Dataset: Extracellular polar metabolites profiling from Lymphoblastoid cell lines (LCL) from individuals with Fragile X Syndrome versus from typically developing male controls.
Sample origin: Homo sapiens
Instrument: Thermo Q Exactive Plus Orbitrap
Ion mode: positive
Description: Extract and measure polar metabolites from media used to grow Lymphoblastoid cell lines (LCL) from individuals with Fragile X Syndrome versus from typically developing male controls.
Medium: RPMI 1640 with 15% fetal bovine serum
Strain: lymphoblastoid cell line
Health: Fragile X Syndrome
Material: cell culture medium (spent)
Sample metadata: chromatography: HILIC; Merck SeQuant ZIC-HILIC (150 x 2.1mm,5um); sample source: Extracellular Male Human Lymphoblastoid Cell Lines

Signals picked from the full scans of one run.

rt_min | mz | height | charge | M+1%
12.42 | 148.087 | 2.3e4 | - | -
12.44 | 137.071 | 4.6e4 | - | -
12.44 | 235.080 | 3.5e4 | - | -
12.44 | 186.149 | 2.1e4 | - | -
12.46 | 255.097 | 5.0e4 | - | -
12.46 | 107.061 | 2.6e4 | - | -
12.46 | 686.200 | 2.2e4 | - | -
12.49 | 123.055 | 3.0e5 | - | -
12.49 | 189.134 | 1.7e5 | - | -
12.49 | 209.074 | 1.1e5 | - | -
12.49 | 170.117 | 5.0e4 | - | -
12.49 | 519.370 | 3.6e4 | - | -
12.49 | 311.022 | 3.5e4 | - | -
12.49 | 245.056 | 3.2e4 | - | -
12.49 | 760.218 | 2.6e4 | - | -
12.51 | 147.118 | 6.7e4 | - | -
12.51 | 251.135 | 5.1e4 | - | -
12.51 | 322.991 | 4.7e4 | - | -
12.51 | 135.080 | 4.2e4 | - | -
12.51 | 365.105 | 4.0e4 | - | -
12.51 | 435.146 | 4.0e4 | - | -
12.51 | 196.126 | 3.8e4 | - | -
12.51 | 157.080 | 3.2e4 | - | -
12.51 | 191.022 | 2.9e4 | - | -
12.54 | 125.071 | 3.7e5 | 1 | 9
12.54 | 231.069 | 1.1e5 | - | -
12.54 | 147.106 | 7.7e4 | - | -
12.54 | 244.059 | 6.2e4 | - | -
12.54 | 130.081 | 6.2e4 | - | -
12.54 | 204.134 | 4.3e4 | - | -
12.54 | 358.233 | 3.6e4 | - | -
12.54 | 225.014 | 3.5e4 | - | -
12.54 | 123.092 | 2.6e4 | - | -
12.54 | 126.077 | 2.5e4 | - | -
12.56 | 250.051 | 1.7e5 | - | -
12.56 | 210.108 | 1.1e5 | - | -
12.56 | 359.163 | 7.7e4 | - | -
12.56 | 371.119 | 3.7e4 | - | -
12.56 | 215.175 | 2.2e4 | - | -
12.59 | 169.094 | 3.9e5 | - | -
